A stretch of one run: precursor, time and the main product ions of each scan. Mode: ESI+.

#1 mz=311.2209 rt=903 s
55.055 (310), 57.071 (954), 59.061 (409), 67.055 (472), 69.071 (549), 71.050 (379), 71.086 (629), 73.029 (225), 81.070 (913), 83.086 (688), 85.065 (357), 91.055 (307), 93.070 (447), 95.049 (484), 95.086 (999), 97.065 (159), 97.101 (469), 99.044 (353), 99.081 (160), 101.071 (744), 105.070 (289), 109.065 (361), 109.101 (643), 113.097 (228), 119.085 (315), 121.101 (376), 123.080 (290), 141.127 (166), 151.112 (236), 161.096 (414), 164.929 (401), 168.076 (266), 221.117 (447), 275.198 (344), 277.179 (238), 293.210 (307)

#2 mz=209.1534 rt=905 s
57.071 (34), 150.066 (389), 151.070 (20), 168.076 (973), 169.080 (82), 170.096 (22), 193.122 (66), 194.128 (21), 209.153 (999)

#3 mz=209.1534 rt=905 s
57.070 (33), 150.066 (347), 153.091 (20), 168.076 (923), 169.080 (41), 193.122 (72), 209.153 (999)

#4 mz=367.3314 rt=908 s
69.070 (35), 81.070 (31), 83.086 (38), 93.070 (32), 97.101 (17), 98.984 (56), 149.132 (72), 166.159 (92), 183.185 (847), 184.169 (68), 184.188 (100), 349.320 (518), 350.323 (150), 367.331 (999)

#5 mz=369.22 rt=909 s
57.071 (35), 59.061 (22), 69.070 (24), 71.086 (24), 96.995 (40), 98.984 (673), 101.071 (25), 107.086 (20), 124.087 (26), 125.021 (78), 129.054 (28), 137.056 (23), 139.036 (32), 147.064 (39), 165.087 (22), 166.159 (71), 174.992 (134), 183.185 (751), 184.171 (36), 184.188 (169), 193.119 (21), 267.118 (22), 349.320 (494), 350.322 (204), 367.331 (999)

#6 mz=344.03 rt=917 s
98.984 (999), 116.995 (40), 174.992 (367), 176.988 (37), 250.999 (135), 252.996 (33), 327.007 (28)

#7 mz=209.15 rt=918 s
150.066 (275), 168.076 (999), 169.080 (38), 209.153 (354)

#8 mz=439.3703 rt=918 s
57.071 (45), 69.045 (923), 70.048 (36), 71.086 (41), 83.086 (26), 95.016 (37), 96.995 (40), 98.984 (42), 125.107 (21), 127.015 (29), 133.068 (24), 187.089 (23), 336.952 (23), 383.258 (38), 383.307 (999), 384.311 (276), 385.304 (41), 397.324 (20), 421.359 (838), 422.363 (296), 437.391 (792)

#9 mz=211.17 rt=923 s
71.050 (22), 89.060 (20), 107.086 (31), 150.066 (239), 151.069 (23), 168.076 (999), 169.080 (109), 170.095 (24), 209.153 (90)

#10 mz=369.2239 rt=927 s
59.061 (33), 69.071 (40), 71.086 (94), 81.001 (30), 81.070 (39), 83.049 (23), 83.085 (24), 95.017 (53), 95.086 (40), 96.995 (178), 97.101 (25), 98.984 (999), 101.060 (30), 101.071 (37), 109.101 (23), 111.006 (24), 111.117 (21), 115.006 (33), 116.995 (42), 124.087 (39), 125.021 (122), 129.055 (34), 137.057 (35), 139.036 (40), 147.065 (92), 151.073 (33), 165.089 (24), 174.991 (170), 285.009 (37), 351.212 (46), 367.208 (55), 367.332 (36), 369.225 (195)

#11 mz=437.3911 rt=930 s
57.071 (27), 69.045 (983), 71.086 (38), 79.021 (23), 81.112 (21), 95.016 (48), 96.996 (96), 98.984 (40), 103.890 (21), 119.052 (26), 133.068 (38), 251.265 (21), 262.775 (20), 383.308 (999), 384.312 (288), 421.359 (742), 422.362 (223), 437.391 (905)

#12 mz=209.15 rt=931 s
150.066 (244), 168.076 (999), 169.080 (36), 209.153 (112)

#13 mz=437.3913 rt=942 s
57.071 (38), 63.892 (21), 69.045 (990), 71.086 (35), 83.086 (29), 85.101 (45), 95.016 (31), 96.995 (51), 125.108 (24), 127.015 (27), 151.908 (21), 187.090 (33), 383.307 (999), 384.309 (312), 385.307 (29), 421.359 (697), 422.363 (293), 437.391 (942)

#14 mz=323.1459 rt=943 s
53.953 (9), 206.775 (12), 251.125 (199), 252.128 (15), 321.239 (22), 323.145 (999)

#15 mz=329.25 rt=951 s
55.055 (20), 57.071 (27), 67.055 (30), 69.071 (37), 71.086 (27), 81.070 (47), 83.086 (43), 95.086 (34), 96.995 (98), 97.102 (38), 98.984 (999), 107.049 (20), 109.101 (26), 113.096 (21), 116.995 (34), 119.016 (39), 124.087 (33), 133.031 (24), 165.113 (22), 174.992 (114), 176.989 (65), 277.215 (26), 295.226 (22), 329.250 (117)

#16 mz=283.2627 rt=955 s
55.055 (418), 57.071 (565), 59.050 (47), 67.055 (340), 69.070 (708), 71.050 (319), 71.086 (438), 79.055 (48), 81.070 (675), 82.073 (42), 83.049 (479), 83.086 (406), 85.029 (51), 85.065 (49), 85.102 (257), 89.060 (107), 93.070 (201), 95.086 (999), 96.089 (38), 97.065 (231), 97.101 (247), 99.044 (38), 101.060 (855), 107.085 (150), 109.101 (455), 111.117 (127), 115.075 (124), 121.101 (147), 123.117 (235), 133.085 (40), 135.116 (146), 137.132 (50), 149.132 (49), 163.148 (50), 265.252 (50), 283.262 (324)

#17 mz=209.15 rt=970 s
150.066 (251), 168.076 (999), 169.080 (41), 209.153 (124)

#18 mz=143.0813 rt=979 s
55.055 (32), 58.066 (42), 59.061 (243), 60.045 (199), 69.071 (24), 71.050 (27), 79.018 (37), 81.070 (22), 83.086 (26), 84.045 (106), 85.040 (826), 85.065 (36), 86.060 (20), 88.023 (24), 97.101 (29), 100.076 (292), 101.071 (999), 102.067 (34), 102.075 (36), 103.050 (28), 107.086 (21), 121.966 (57), 143.081 (66)

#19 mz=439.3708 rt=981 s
57.071 (47), 62.990 (31), 69.045 (999), 71.086 (47), 79.022 (28), 81.001 (33), 85.101 (24), 96.995 (32), 98.984 (34), 127.152 (21), 133.067 (29), 187.090 (49), 301.025 (22), 381.328 (31), 383.308 (978), 384.310 (268), 385.306 (48), 421.359 (584), 422.363 (221), 437.392 (538)

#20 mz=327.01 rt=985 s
57.071 (35), 69.071 (34), 71.086 (32), 83.086 (46), 85.102 (26), 95.049 (32), 95.086 (30), 97.101 (44), 98.984 (999), 111.117 (22), 116.995 (41), 140.010 (20), 151.075 (25), 174.992 (153), 186.221 (30), 293.209 (25)

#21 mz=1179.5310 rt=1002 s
110.097 (42), 134.096 (80), 178.084 (64), 246.109 (102), 315.167 (27), 346.173 (34), 421.148 (156), 421.210 (42), 452.250 (43), 466.168 (51), 467.153 (29), 492.183 (38), 561.206 (33), 577.198 (51), 608.306 (30), 623.205 (90), 681.262 (51), 738.281 (171), 739.285 (58), 769.388 (63), 784.289 (84), 785.289 (31), 795.378 (33), 851.366 (88), 852.371 (41), 897.375 (83), 898.375 (36), 977.437 (45), 978.429 (30), 1034.456 (999), 1035.458 (558), 1036.462 (50), 1115.477 (32), 1147.500 (77), 1148.500 (57), 1179.528 (707)

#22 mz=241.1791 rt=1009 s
55.055 (265), 57.071 (254), 59.050 (67), 71.086 (285), 83.050 (301), 101.060 (999), 102.063 (63), 111.044 (471), 112.048 (28), 129.054 (292), 130.058 (23), 147.065 (82)

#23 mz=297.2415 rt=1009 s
55.055 (131), 57.071 (412), 67.055 (376), 69.071 (258), 71.050 (70), 71.086 (329), 74.097 (178), 79.055 (76), 81.070 (688), 83.049 (77), 83.086 (261), 85.065 (157), 85.102 (86), 91.054 (58), 93.070 (201), 95.049 (233), 95.086 (999), 97.065 (76), 97.101 (194), 99.044 (90), 99.081 (62), 107.085 (168), 109.065 (74), 109.101 (546), 111.117 (59), 113.096 (135), 119.086 (77), 121.101 (222), 123.080 (69), 123.117 (270), 133.101 (71), 135.116 (67), 147.117 (154), 256.263 (133), 279.231 (474), 280.235 (79)

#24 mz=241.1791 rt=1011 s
55.055 (286), 57.071 (228), 59.050 (51), 71.086 (285), 83.050 (281), 101.060 (999), 102.063 (53), 111.044 (473), 112.048 (44), 129.054 (265), 130.058 (21), 147.065 (70)

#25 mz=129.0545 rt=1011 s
55.055 (999), 56.058 (62), 59.050 (243), 59.061 (46), 83.050 (586), 84.053 (37), 84.081 (47), 85.040 (113), 87.055 (33), 101.060 (417), 102.063 (34), 111.044 (99)

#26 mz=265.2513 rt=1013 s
55.055 (187), 57.071 (180), 59.050 (31), 59.061 (21), 67.055 (280), 69.070 (386), 71.050 (98), 71.086 (109), 79.054 (49), 81.070 (600), 83.086 (658), 85.065 (63), 85.102 (77), 87.044 (52), 93.070 (66), 95.086 (999), 97.101 (406), 98.985 (118), 99.080 (26), 100.076 (25), 107.086 (51), 109.101 (663), 111.117 (141), 113.097 (20), 121.101 (60), 123.117 (210), 135.116 (57), 137.132 (62), 149.060 (28), 149.132 (28), 151.148 (30), 249.257 (82), 265.251 (99)

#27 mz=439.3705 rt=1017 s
57.071 (25), 69.045 (973), 71.086 (39), 85.101 (22), 95.016 (30), 96.995 (84), 98.984 (25), 119.052 (22), 127.015 (21), 133.068 (29), 187.089 (20), 253.053 (22), 381.328 (34), 383.307 (999), 384.310 (314), 385.306 (95), 421.359 (594), 422.361 (198), 437.391 (299), 439.373 (34)

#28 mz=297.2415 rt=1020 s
55.055 (148), 57.071 (483), 67.055 (388), 69.071 (288), 71.050 (146), 71.086 (299), 79.055 (80), 81.034 (90), 81.070 (841), 83.086 (383), 85.029 (160), 85.065 (156), 85.101 (165), 93.070 (216), 95.049 (413), 95.086 (999), 97.065 (231), 97.101 (209), 99.044 (65), 99.081 (135), 107.085 (184), 109.065 (218), 109.101 (705), 111.080 (211), 121.101 (250), 123.116 (231), 127.112 (67), 133.101 (143), 135.116 (245), 137.132 (150), 139.075 (91), 145.049 (163), 147.116 (146), 153.091 (84), 279.231 (457), 280.234 (74)

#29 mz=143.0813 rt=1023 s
55.055 (21), 58.066 (47), 59.061 (252), 60.045 (183), 71.050 (25), 83.061 (23), 83.086 (21), 84.045 (111), 85.040 (620), 85.065 (22), 97.101 (20), 99.092 (20), 100.051 (26), 100.076 (270), 100.086 (41), 101.071 (999), 102.067 (33), 102.075 (44), 103.050 (32), 121.966 (55), 143.081 (60)

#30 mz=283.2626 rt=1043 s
55.055 (455), 57.071 (623), 67.055 (294), 69.070 (950), 71.049 (278), 71.086 (439), 81.070 (670), 83.049 (427), 83.086 (554), 85.101 (216), 89.060 (64), 93.070 (184), 95.086 (999), 96.089 (62), 97.065 (232), 97.102 (450), 100.076 (51), 101.060 (642), 105.070 (59), 107.085 (171), 109.101 (581), 111.081 (52), 111.117 (168), 115.075 (67), 119.085 (162), 121.101 (172), 123.117 (153), 133.101 (67), 135.117 (176), 136.119 (42), 149.132 (65), 161.096 (163), 175.148 (165), 247.241 (52), 265.250 (55), 283.261 (277)

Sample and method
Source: Streptomyces griseoflavus
Acquired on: Q Exactive
Preparation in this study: LC-purified hormaomycin analysed on a Q Exactive mass spectrometer.
Sample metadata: strain: W384; method: Q Exactive; material: hormaomycin (LC purified); run type: standard
Project: hormaomycin (Streptomyces griseoflavus W384)
Repository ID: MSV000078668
